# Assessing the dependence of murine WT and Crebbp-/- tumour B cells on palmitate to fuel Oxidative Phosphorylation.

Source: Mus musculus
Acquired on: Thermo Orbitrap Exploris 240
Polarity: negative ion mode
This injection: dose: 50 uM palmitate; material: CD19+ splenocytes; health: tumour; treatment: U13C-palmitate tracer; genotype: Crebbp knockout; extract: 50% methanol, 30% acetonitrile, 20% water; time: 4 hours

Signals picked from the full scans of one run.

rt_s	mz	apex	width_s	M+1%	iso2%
157	163.062	1.6e6	15	-	-
157	157.051	1.1e6	4	-	-
157	209.046	1.1e6	3	-	-
157	157.087	9.8e5	4	-	-
157	143.071	9.7e5	4	-	-
157	121.041	9.2e5	4	-	-
157	185.082	8.6e5	3	-	-
157	199.098	8.5e5	4	-	-
157	226.109	8.1e5	3	-	-
158	394.170	2.3e6	4	-	-
158	468.239	9.6e5	3	53	-
158	481.750	8.2e5	4	-	-
159	75.009	6.1e6	4	-	-
161	135.093	1.8e6	26	-	-
163	163.062	1.4e6	6	-	-
164	80.965	8.4e5	11	-	-
166	94.981	1.4e6	10	-	-
167	166.054	7.5e6	7	-	-
170	94.981	1.5e6	5	-	-
172	87.009	1.0e6	11	11	8
175	163.062	1.5e6	19	-	-
177	178.051	1.0e6	10	13	-
177	186.104	8.4e5	7	-	-
178	166.054	7.5e6	12	-	-
186	81.046	2.1e6	15	-	-
187	94.981	1.7e6	18	-	-
190	166.018	1.8e6	8	5	5
190	168.025	8.0e5	11	-	-
193	94.981	1.7e6	5	-	-
194	166.018	1.5e6	6	-	-
194	157.123	9.3e5	22	-	-
195	166.054	7.7e6	12	-	-
198	94.981	1.9e6	7	-	-
198	157.123	9.0e5	6	-	-
200	166.054	7.6e6	7	-	-
200	135.093	1.7e6	8	-	-
203	89.024	1.9e6	7	-	-
206	166.054	7.5e6	9	-	-
207	89.024	3.0e6	13	-	-
207	81.046	2.1e6	7	-	-
207	135.093	1.7e6	6	-	-
210	94.981	2.0e6	8	-	-
212	135.093	1.6e6	4	-	-
212	186.104	8.2e5	7	-	-
214	163.062	1.4e6	46	-	-
214	80.965	8.0e5	25	-	-
217	94.981	2.1e6	10	-	-
217	135.093	1.8e6	5	-	-
219	166.054	7.1e6	13	-	-
219	186.104	8.4e5	7	-	-
221	81.046	2.1e6	20	-	-
224	157.123	8.7e5	10	-	-
227	186.104	8.3e5	10	-	-
228	80.965	8.8e5	11	-	-
228	273.076	8.0e5	11	10	5
229	135.093	1.7e6	5	-	-
233	94.981	2.2e6	5	-	-
237	94.981	2.3e6	6	-	-
238	166.054	7.2e6	11	-	-
240	81.046	2.1e6	6	-	-
240	135.093	1.7e6	15	-	-
240	186.104	8.6e5	11	-	-
242	94.981	2.3e6	7	-	-
242	80.965	8.5e5	39	-	-
244	166.054	7.1e6	6	-	-
244	237.091	5.3e6	15	9	4
245	94.981	2.4e6	3	-	-
247	128.035	1.8e6	9	-	-
247	163.062	1.5e6	54	-	-
250	94.981	2.4e6	7	-	-
251	166.054	7.1e6	6	-	-
251	128.035	2.6e6	5	10	-
252	94.981	2.4e6	6	-	-
252	170.997	7.9e5	6	-	-
253	157.123	9.0e5	23	-	-
254	81.046	2.1e6	7	-	-
258	130.087	8.4e5	9	7	-
260	81.046	2.1e6	4	-	-
260	135.093	1.8e6	8	-	-
260	157.123	8.8e5	8	-	-
266	166.054	7.3e6	14	-	-
266	186.104	8.5e5	8	-	-
266	169.098	7.7e5	7	-	-
267	157.123	9.1e5	20	-	-
269	81.046	2.1e6	3	-	-
269	169.098	8.3e5	4	-	-
270	94.981	2.6e6	8	-	-
271	81.046	2.1e6	12	-	-
273	135.093	1.7e6	11	-	-
274	81.046	2.1e6	3	-	-
277	94.981	2.7e6	7	-	-
277	186.104	9.1e5	60	-	-
278	81.046	2.0e6	7	-	-
279	166.054	7.6e6	8	-	-
279	169.098	9.5e5	29	-	-
281	94.981	2.6e6	15	-	-
281	80.965	8.3e5	15	-	-
284	81.046	2.1e6	14	-	-
284	130.087	7.9e5	9	-	-
285	157.123	8.7e5	17	-	-
286	166.054	7.5e6	20	-	-
288	163.062	1.4e6	108	-	-
291	170.997	8.6e5	7	-	-
294	81.046	2.0e6	8	-	-
294	135.093	1.6e6	7	-	-
296	170.997	8.9e5	7	-	-
301	94.981	2.7e6	4	-	-
301	157.123	8.3e5	90	-	-
303	81.046	1.9e6	13	-	-
306	166.054	8.1e6	10	-	-
307	170.997	8.3e5	10	-	-
307	169.098	8.0e5	10	-	-
310	80.965	8.7e5	21	-	-
312	203.082	8.3e5	13	11	-
312	170.997	8.2e5	7	-	-
313	169.098	7.7e5	7	-	-
315	166.054	7.6e6	7	-	-
316	106.041	8.7e5	4	-	-
318	166.054	1.1e7	6	-	-
318	135.093	1.4e6	4	-	-
318	169.098	9.7e5	6	10	-
318	377.142	8.8e5	212	-	-
319	94.981	2.8e6	31	-	-
321	80.965	8.9e5	17	-	-
324	166.054	8.3e6	8	-	-
324	169.098	8.5e5	11	-	-
328	94.981	2.7e6	7	-	-
329	170.997	8.6e5	10	-	-
333	166.054	7.9e6	4	-	-
333	135.093	1.2e6	5	-	-
333	172.958	9.4e5	60	-	-
334	80.965	8.7e5	9	-	-
335	169.098	8.7e5	7	-	-
338	135.093	1.2e6	5	-	-
341	135.093	1.2e6	7	-	-
344	233.078	1.1e6	9	11	-
345	94.981	2.8e6	19	-	-
345	81.046	1.6e6	36	-	-
345	169.098	8.4e5	5	-	-
346	124.122	3.5e6	4	6	-
346	170.997	1.1e6	5	-	-
346	94.981	2.8e6	5	-	-
347	169.098	8.5e5	7	-	-
348	170.997	1.2e6	8	-	-
350	124.122	3.4e6	4	-	-
350	80.917	8.0e5	5	-	-
352	94.981	2.7e6	5	-	-
352	80.965	9.3e5	34	-	-
354	166.054	7.7e6	4	-	-
354	80.917	1.0e6	11	-	-
356	78.919	9.7e5	8	-	-
359	166.054	7.6e6	7	-	-
362	114.056	2.3e6	6	7	-
364	94.981	2.8e6	5	-	-
365	166.054	7.5e6	4	-	-
366	94.981	2.8e6	21	-	-
369	114.056	1.5e6	6	-	-
370	135.093	9.7e5	23	-	-
373	96.970	2.1e6	5	-	-
374	226.996	2.8e6	16	7	35
374	170.997	9.1e5	20	5	-
377	210.932	2.2e6	6	-	-
379	208.935	5.6e6	13	-	-
379	286.912	1.6e6	11	-	-
380	96.970	6.0e6	5	-	-
382	98.967	2.6e6	8	-	-
382	312.908	1.9e6	14	24	45
382	169.098	1.3e6	8	10	-
382	196.065	1.2e6	10	-	-
382	92.928	1.2e6	8	-	-
383	330.919	2.2e6	15	25	44
383	135.030	9.6e5	11	4	-
384	180.067	8.2e5	10	11	-
385	246.057	7.7e6	29	7	39
385	94.925	8.4e5	18	-	-
386	96.970	8.3e6	5	-	-
386	196.065	1.3e6	9	8	-
389	98.967	3.8e6	6	2	-
391	287.052	2.6e6	7	15	8
391	196.075	8.0e5	10	9	33
392	96.970	1.1e7	11	-	-
392	98.967	4.5e6	5	1	-
395	96.970	1.2e7	4	-	-
395	98.967	4.5e6	5	-	-
397	211.001	7.8e5	8	-	-
398	96.970	1.3e7	9	1	38
402	166.054	3.0e6	9	-	-
402	94.981	1.9e6	10	-	-
402	92.928	1.2e6	6	-	-
403	208.935	5.4e6	6	-	-
403	210.932	2.3e6	6	-	-
403	286.912	1.5e6	6	-	-
404	219.045	2.0e6	4	-	-
405	217.048	6.5e6	5	-	-
405	80.965	9.7e5	38	-	-
405	285.045	9.4e5	9	-	-
406	226.996	3.3e6	10	7	36
408	94.981	2.3e6	6	-	-
408	81.046	1.2e6	11	-	-
409	166.054	5.3e6	6	-	-
